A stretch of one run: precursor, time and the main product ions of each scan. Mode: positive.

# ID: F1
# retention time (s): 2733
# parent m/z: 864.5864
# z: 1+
mz | Relative
:-: | :-:
847.6489 | 13
846.6066 | 35
845.7854 | 6
832.6263 | 24
829.8176 | 8
819.5564 | 9
805.6447 | 11
804.6326 | 8
802.5405 | 7
801.2252 | 46
783.9611 | 7
781.0032 | 6
777.6713 | 23
766.7218 | 8
763.5634 | 10
745.6837 | 7
728.6865 | 8
726.6471 | 9
724.6655 | 27
723.6367 | 6
719.6652 | 13
679.6588 | 100
678.7153 | 10
661.2532 | 6
657.5428 | 6
607.4891 | 20
601.5710 | 16
576.3448 | 6
568.5015 | 24
563.4017 | 9
551.5250 | 9
523.2311 | 6
415.0516 | 7
355.1472 | 7
258.0559 | 14
207.9773 | 10

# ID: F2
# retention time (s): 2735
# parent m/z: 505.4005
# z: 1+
mz | Relative
:-: | :-:
497.0797 | 5
489.2380 | 6
488.4646 | 23
487.5045 | 77
486.4302 | 6
469.4564 | 11
461.2735 | 4
460.2096 | 100
449.3617 | 4
447.3924 | 16
446.2883 | 7
445.3490 | 15
441.3651 | 4
417.1184 | 13
415.0696 | 8
401.0328 | 4
391.4512 | 4
375.4304 | 8
365.1827 | 5
345.1903 | 4
343.0395 | 8
331.3620 | 5
313.6993 | 4
297.0826 | 12
283.1413 | 8
282.2211 | 10
281.0690 | 13
266.3227 | 4
222.0927 | 5
221.0806 | 8
209.1275 | 5
196.1087 | 6
195.1396 | 4
167.1252 | 4
153.0419 | 5
144.1138 | 4

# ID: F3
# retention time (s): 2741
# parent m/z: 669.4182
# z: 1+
mz | Relative
:-: | :-:
652.4578 | 15
651.5226 | 37
650.5859 | 7
634.3073 | 8
624.3661 | 64
613.2565 | 100
611.5292 | 19
609.4462 | 11
606.5769 | 24
605.3224 | 5
588.3494 | 17
582.4089 | 9
575.4080 | 6
574.5633 | 5
571.5957 | 37
564.8766 | 5
564.1186 | 74
563.0877 | 22
557.2580 | 11
549.4595 | 7
545.4366 | 21
544.4718 | 18
522.1539 | 20
504.9375 | 5
504.0913 | 48
503.2390 | 20
484.3407 | 14
474.1402 | 7
431.9880 | 52
431.1091 | 25
420.2338 | 5
416.0765 | 10
415.1383 | 5
407.1965 | 6
369.2332 | 14
329.2763 | 5

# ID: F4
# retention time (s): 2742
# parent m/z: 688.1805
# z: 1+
mz | Relative
:-: | :-:
431.0853 | 10
420.2235 | 5
361.0275 | 14
359.0278 | 9
357.0681 | 100
356.0718 | 50
355.0705 | 94
343.0195 | 7
341.0171 | 8
334.6937 | 5
301.0586 | 17
300.0621 | 10
299.0619 | 22
287.0077 | 14
286.0095 | 7
285.0105 | 43
283.0471 | 10
281.0511 | 17
227.0420 | 6
225.0468 | 16
224.0631 | 6
223.0635 | 30
184.0744 | 13
167.9503 | 5
155.0092 | 10
149.0455 | 6
115.0771 | 5
109.1019 | 8

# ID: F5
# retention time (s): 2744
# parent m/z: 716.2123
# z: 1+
mz | Relative
:-: | :-:
707.1196 | 4
699.6178 | 16
698.6680 | 31
697.8165 | 15
688.4812 | 4
671.5297 | 17
658.7198 | 5
657.5273 | 17
656.6013 | 8
655.5074 | 4
654.7856 | 6
653.4885 | 9
618.6003 | 6
617.6083 | 5
609.2672 | 8
579.6736 | 21
578.7042 | 13
575.6719 | 14
530.5331 | 7
459.3563 | 7
451.3577 | 4
450.4615 | 4
447.3313 | 5
395.2950 | 5
394.3279 | 7
393.3458 | 6
377.3366 | 5
376.3229 | 7
373.2026 | 41
372.0874 | 15
371.1526 | 32
357.1329 | 35
356.1262 | 20
355.1536 | 32
184.0173 | 100
155.1338 | 6

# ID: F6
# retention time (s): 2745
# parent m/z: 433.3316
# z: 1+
mz | Relative
:-: | :-:
416.4315 | 6
415.3773 | 16
414.4646 | 3
401.1761 | 1
397.3024 | 3
388.2972 | 4
377.2913 | 1
373.2831 | 1
370.2928 | 3
344.9839 | 4
323.8649 | 1
322.9424 | 28
321.9707 | 1
320.8908 | 46
319.0038 | 6
313.2802 | 1
307.1196 | 26
293.1100 | 29
289.0530 | 100
286.7696 | 1
275.0183 | 92
261.0921 | 1
239.0526 | 2
210.8868 | 4
208.8983 | 3
154.9935 | 1
148.9868 | 15
141.0252 | 66
127.0464 | 60
112.9911 | 2
99.0536 | 16
85.1124 | 32

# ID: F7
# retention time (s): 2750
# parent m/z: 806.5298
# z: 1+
mz | Relative
:-: | :-:
788.5823 | 47
787.9597 | 5
747.6660 | 7
743.0634 | 8
719.4916 | 14
705.5500 | 25
694.5886 | 5
687.5073 | 13
665.6766 | 8
661.6107 | 4
650.6460 | 3
625.5962 | 8
621.6016 | 31
608.5575 | 6
607.5516 | 100
603.6292 | 3
589.6189 | 37
533.5784 | 24
515.5272 | 5
505.3131 | 5
504.4630 | 3
447.1573 | 3
446.2788 | 4
445.3488 | 4
431.1947 | 5
373.2097 | 3
371.1873 | 3
355.1117 | 3
342.2625 | 3
341.1300 | 4
324.3316 | 6
281.1021 | 4
196.0244 | 4
194.9699 | 18
184.9457 | 5
184.0638 | 37

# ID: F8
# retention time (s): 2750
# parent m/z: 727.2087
mz | Relative
:-: | :-:
668.4345 | 37
667.4308 | 38
629.5483 | 3
629.4825 | 2
607.5685 | 4
606.6934 | 1
544.4419 | 55
543.4390 | 63
522.4596 | 21
521.4565 | 22
514.3071 | 1
511.5305 | 1
413.2035 | 2
344.9662 | 1
279.2707 | 1
262.8248 | 1
184.0735 | 5
147.9856 | 3
146.9820 | 100
118.9902 | 1

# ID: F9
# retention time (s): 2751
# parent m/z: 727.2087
mz | Relative
:-: | :-:
709.5575 | 2
682.5890 | 2
669.4111 | 2
668.4836 | 63
667.5044 | 100
666.7179 | 1
629.6294 | 7
544.4943 | 9
543.4993 | 16
521.4978 | 1
184.0940 | 2

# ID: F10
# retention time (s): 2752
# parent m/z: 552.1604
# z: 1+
mz | Relative
:-: | :-:
535.7192 | 2
534.9361 | 24
533.5050 | 5
520.2346 | 1
507.5305 | 8
503.1585 | 25
502.3095 | 2
496.3841 | 1
489.4711 | 1
470.4760 | 1
240.1155 | 2
239.2166 | 6
238.1373 | 3
237.0734 | 100

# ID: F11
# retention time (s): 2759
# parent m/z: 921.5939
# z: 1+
mz | Relative
:-: | :-:
904.7949 | 27
903.7166 | 100
899.3076 | 8
882.6345 | 7
876.7594 | 15
874.6206 | 29
862.6882 | 13
861.5503 | 40
848.7809 | 8
845.5250 | 10
842.6931 | 7
836.4047 | 29
834.3485 | 31
832.4426 | 8
828.8533 | 8
822.7925 | 7
801.7858 | 21
736.6576 | 9
726.4993 | 12
713.5848 | 7
687.5776 | 7
661.6616 | 48
658.0109 | 7
639.6010 | 19
635.5685 | 9
620.7844 | 9
617.7935 | 8
602.6879 | 8
599.8319 | 8
527.4438 | 8
522.2737 | 9
503.3975 | 10
483.4956 | 7
421.3987 | 7
310.9579 | 7
249.1933 | 8

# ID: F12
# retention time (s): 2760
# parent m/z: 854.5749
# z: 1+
mz | Relative
:-: | :-:
837.6608 | 10
836.7035 | 42
824.8134 | 8
822.6372 | 4
796.6262 | 7
795.7828 | 8
794.7577 | 11
791.5408 | 6
773.7583 | 5
767.5118 | 56
756.7855 | 5
754.8340 | 9
753.5884 | 71
752.6302 | 5
726.6528 | 5
687.5890 | 5
669.6161 | 100
655.6548 | 19
647.6067 | 4
633.4894 | 4
626.4489 | 6
610.7078 | 11
608.6414 | 4
602.4423 | 4
592.6477 | 5
591.5178 | 4
588.3077 | 11
567.5662 | 8
549.5971 | 4
470.3716 | 4
387.7822 | 5
305.9410 | 4
255.1870 | 5
221.9212 | 39
207.9604 | 4
184.2354 | 11

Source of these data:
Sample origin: Mus musculus
Instrument: LTQ Orbitrap Velos Pro
Study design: Lipidomics of mouse lung after infection with wild-type or mutant H7N9 influenza virus, compared with mock inoculation. Lungs were collected at 1, 2, 4 and 7 days after infection with about 5 biological replicates per group.
Method: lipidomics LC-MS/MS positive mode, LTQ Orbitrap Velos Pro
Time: 2 days
Material: lung
Project: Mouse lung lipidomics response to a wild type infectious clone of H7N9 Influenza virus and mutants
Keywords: omics, lipidomics, H7N9
MassIVE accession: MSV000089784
